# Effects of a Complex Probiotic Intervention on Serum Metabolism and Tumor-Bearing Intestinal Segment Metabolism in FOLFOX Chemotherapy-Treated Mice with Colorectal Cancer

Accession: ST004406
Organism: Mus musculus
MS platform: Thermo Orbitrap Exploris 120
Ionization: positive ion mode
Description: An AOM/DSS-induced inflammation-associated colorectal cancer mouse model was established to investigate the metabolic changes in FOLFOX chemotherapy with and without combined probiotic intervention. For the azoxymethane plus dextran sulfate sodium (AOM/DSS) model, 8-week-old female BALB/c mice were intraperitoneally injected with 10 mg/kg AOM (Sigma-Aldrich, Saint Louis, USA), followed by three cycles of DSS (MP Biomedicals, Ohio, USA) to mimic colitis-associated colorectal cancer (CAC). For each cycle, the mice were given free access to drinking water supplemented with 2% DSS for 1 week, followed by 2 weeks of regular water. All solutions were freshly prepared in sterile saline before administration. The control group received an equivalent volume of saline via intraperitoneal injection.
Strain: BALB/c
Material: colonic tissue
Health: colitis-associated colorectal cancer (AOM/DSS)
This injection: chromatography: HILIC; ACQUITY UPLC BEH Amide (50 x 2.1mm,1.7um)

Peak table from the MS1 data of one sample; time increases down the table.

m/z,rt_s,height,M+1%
430.265,152,6.1e5,-
182.081,152,5.6e5,-
192.065,152,5.1e5,-
230.070,152,4.5e5,-
231.091,152,4.3e5,-
258.137,152,2.9e5,-
162.112,152,2.8e5,-
198.160,152,2.8e5,-
350.171,152,2.6e5,-
570.340,152,2.5e5,-
134.114,152,2.3e5,-
242.099,153,2.6e6,-
322.106,153,1.8e6,-
202.107,153,1.2e6,-
142.134,153,1.0e6,-
651.338,153,9.4e5,45
382.379,153,6.6e5,-
318.086,153,5.6e5,-
203.150,153,4.3e5,-
125.107,153,3.7e5,-
300.191,153,2.9e5,-
591.317,153,2.8e5,-
290.170,153,2.4e5,-
74.096,153,2.0e6,-
191.150,153,1.6e6,-
230.138,153,6.7e5,-
302.111,153,4.7e5,-
126.022,153,3.2e5,-
144.102,154,2.8e6,-
349.233,154,2.7e6,-
280.129,154,2.0e6,16
247.176,154,1.9e6,-
158.040,154,9.4e5,-
299.118,154,7.8e5,-
130.086,154,7.2e5,-
315.092,154,4.9e5,-
205.165,154,3.9e5,-
266.203,155,1.8e6,-
200.077,155,1.7e6,-
216.054,155,1.6e6,-
352.244,155,3.7e5,-
222.183,155,6.9e5,-
116.107,155,3.1e5,-
365.207,156,2.8e6,15
247.201,156,1.1e6,-
394.114,157,5.0e5,-
361.167,157,2.5e5,-
326.193,158,3.5e5,-
307.122,158,3.5e5,-
162.076,158,3.1e5,-
423.286,158,2.7e5,-
258.093,158,2.7e5,-
256.121,158,2.3e5,-
243.183,159,1.2e6,11
236.074,159,7.4e5,18
205.044,159,5.4e5,-
223.084,159,4.5e5,-
665.304,159,4.2e5,-
221.018,159,3.0e5,-
296.218,159,2.9e5,-
397.271,159,2.8e5,-
283.128,159,2.5e5,-
104.114,159,1.7e6,-
148.114,159,1.1e6,-
104.125,159,5.7e5,-
104.091,159,5.6e5,-
237.090,159,3.7e5,-
328.152,160,2.6e6,13
294.145,160,3.9e5,-
329.128,160,2.3e5,-
179.005,161,1.1e6,-
104.092,161,4.6e5,-
72.081,161,2.3e6,-
247.111,161,1.3e6,10
168.025,161,5.1e5,-
399.271,161,3.3e5,-
265.077,162,7.5e5,-
279.134,162,6.8e5,-
260.197,162,6.0e5,-
253.118,162,4.5e5,-
663.290,162,4.5e5,-
281.054,162,3.8e5,-
147.117,162,2.9e5,-
322.055,163,4.8e5,-
354.106,163,4.6e5,-
76.076,163,4.1e5,-
104.080,163,4.0e5,-
117.048,163,3.9e5,-
199.101,163,3.7e5,-
176.139,163,3.2e5,-
288.203,163,2.3e5,-
232.049,163,2.8e6,14
104.053,163,2.7e6,-
268.113,163,1.4e6,-
254.031,163,1.2e6,16
321.079,163,1.2e6,23
337.056,163,1.1e6,-
248.026,163,1.1e6,-
284.087,163,1.0e6,-
470.129,163,8.6e5,35
184.003,163,7.2e5,-
112.087,163,6.9e5,-
229.032,163,6.7e5,-
343.061,163,6.2e5,-
194.022,163,5.2e5,-
151.058,163,4.9e5,-
230.139,163,4.5e5,-
139.058,163,4.5e5,-
359.036,163,4.4e5,-
307.044,163,4.3e5,-
306.214,163,4.1e5,-
102.055,163,4.1e5,-
166.055,163,3.6e5,-
1089.174,163,3.5e5,-
213.054,163,3.5e5,-
270.058,163,3.2e5,-
330.202,163,3.0e5,-
320.160,163,2.8e5,-
379.064,163,2.8e5,-
257.005,163,2.7e5,-
268.126,163,2.7e5,-
172.108,163,2.7e5,-
261.039,163,2.7e5,-
362.085,163,2.6e5,-
176.122,163,2.5e5,-
221.092,163,2.5e5,-
265.999,163,2.4e5,-
280.129,163,2.4e5,-
444.014,163,2.4e5,-
363.090,163,2.4e5,-
291.070,163,2.3e5,-
154.134,163,2.3e5,-
219.136,164,1.9e6,-
240.120,164,1.8e6,-
158.012,164,1.0e6,-
282.141,164,8.7e5,-
159.065,164,8.0e5,-
85.028,164,7.6e5,-
85.030,164,6.8e5,-
279.038,164,6.1e5,-
298.116,164,5.5e5,19
247.176,164,5.1e5,-
300.129,164,4.5e5,-
206.078,164,3.7e5,-
345.250,164,3.4e5,-
235.023,164,3.1e5,-
286.107,164,2.9e5,-
307.062,164,2.7e5,-
314.009,164,2.3e5,-
175.108,165,3.1e6,-
142.035,165,2.0e6,11
263.061,165,1.0e6,15
173.071,165,9.3e5,-
593.333,165,7.3e5,39
199.999,165,7.2e5,-
269.113,165,6.8e5,-
127.098,166,2.7e6,7
124.024,166,2.5e6,12
89.034,166,1.5e6,-
199.001,166,1.2e6,-
200.023,166,1.0e6,-
184.045,166,9.2e5,-
98.975,166,5.6e5,-
200.996,166,4.9e5,-
190.097,166,4.8e5,-
161.071,166,4.2e5,-
180.978,166,3.9e5,-
112.050,166,3.8e5,-
210.089,166,3.4e5,-
89.071,166,3.3e5,-
171.113,166,2.7e5,-
186.112,166,2.7e5,-
183.055,166,2.3e5,-
99.092,166,1.5e6,-
202.118,166,1.3e6,-
74.096,166,1.2e6,-
89.107,166,1.1e6,-
145.108,166,5.5e5,-
122.081,166,3.7e5,-
125.107,166,3.3e5,-
359.240,166,3.1e5,-
116.082,166,3.0e5,-
136.061,166,2.9e5,-
111.055,166,2.8e5,-
156.102,166,2.7e5,-
175.119,167,3.1e6,-
168.090,167,2.9e6,-
146.165,167,2.4e6,-
139.050,167,2.0e6,-
189.018,167,1.4e6,14
256.094,167,1.1e6,19
142.134,167,8.1e5,-
145.133,167,7.5e5,-
525.102,167,5.7e5,-
591.317,167,5.2e5,39
117.102,167,4.7e5,-
156.149,167,4.0e5,-
246.133,168,1.5e6,-
303.145,168,1.4e6,19
286.176,168,1.2e6,-
